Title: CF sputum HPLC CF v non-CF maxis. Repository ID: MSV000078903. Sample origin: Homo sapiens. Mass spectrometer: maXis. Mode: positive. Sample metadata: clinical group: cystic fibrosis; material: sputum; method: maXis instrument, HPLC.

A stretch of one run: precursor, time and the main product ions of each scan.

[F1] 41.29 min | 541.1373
# mz	Rel. Int.
135.004	679
225.937	519
300.067	999
301.056	819
302.063	619
417.024	580
418.041	639
538.401	739
539.425	540

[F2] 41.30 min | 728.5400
# mz	Rel. Int.
146.982	999
147.985	66
184.074	193
226.950	81
269.223	73
325.215	187
361.272	208
362.275	262
364.262	100
365.259	66
441.240	66
472.294	73
523.470	255
524.476	64
545.456	509
546.454	141
547.460	62
584.510	110
585.513	83
669.446	364
670.449	247
671.455	83

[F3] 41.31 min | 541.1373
# mz	Rel. Int.
151.044	867
177.093	789
200.957	631
283.044	815
301.057	999
346.968	657
499.320	605
539.427	631

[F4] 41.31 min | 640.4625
# mz	Rel. Int.
215.136	478
226.952	434
243.172	630
289.042	478
337.119	413
391.302	348
409.737	434
409.809	478
571.437	413
572.283	456
583.880	434
637.126	434
637.359	413
637.426	999
637.465	630
638.554	369

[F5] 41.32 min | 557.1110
# mz	Rel. Int.
104.104	820
117.090	714
123.118	820
161.017	677
198.967	749
216.923	785
243.110	749
244.056	677
251.192	999
259.166	785
261.129	749
270.276	927
302.064	714
311.298	749
343.029	785
450.787	714
487.121	820
489.282	714
501.330	892
515.360	749
554.558	856
555.268	927

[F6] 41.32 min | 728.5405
# mz	Rel. Int.
146.982	999
147.986	72
161.135	62
184.075	190
203.180	72
270.236	54
361.273	327
362.279	193
363.281	60
364.264	65
365.274	104
461.185	57
472.280	64
473.298	59
523.474	218
545.454	505
546.455	146
547.462	59
669.449	376
670.451	220
671.455	193
687.421	54

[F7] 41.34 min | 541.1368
# mz	Rel. Int.
158.966	958
176.994	632
299.058	999
539.377	693

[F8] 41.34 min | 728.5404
# mz	Rel. Int.
131.084	78
146.982	999
164.996	82
175.112	87
184.072	350
226.948	72
269.239	84
361.276	255
362.277	161
364.260	134
451.313	74
461.192	74
523.468	218
524.484	204
545.454	507
546.460	192
547.467	74
591.593	74
667.481	78
669.447	536
670.449	332
671.451	93

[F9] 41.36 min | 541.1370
# mz	Rel. Int.
281.053	643
284.053	619
301.061	856
345.978	762
347.965	785
359.242	619
417.024	785
497.317	999
539.380	666

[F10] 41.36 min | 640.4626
# mz	Rel. Int.
173.153	539
202.120	365
226.948	999
249.126	349
272.196	333
369.255	333
375.161	301
391.306	301
413.193	222
489.300	301
505.220	301
600.167	365
634.074	301
637.414	238
637.457	301
637.499	349
638.596	285

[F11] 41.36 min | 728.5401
# mz	Rel. Int.
107.085	60
146.982	999
147.987	82
164.996	68
184.073	198
203.180	51
226.953	101
269.228	87
361.274	235
362.274	192
363.274	64
364.255	68
365.263	55
413.209	84
523.468	242
524.480	75
545.453	365
546.461	207
547.458	51
669.446	573
670.450	242
671.455	65

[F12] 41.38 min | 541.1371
# mz	Rel. Int.
149.048	306
151.045	293
167.054	373
228.083	306
282.060	400
285.004	293
300.067	653
301.060	999
302.064	306
346.975	413
358.082	306
479.281	306
497.585	293
504.313	306
538.389	466
539.291	333
539.408	359
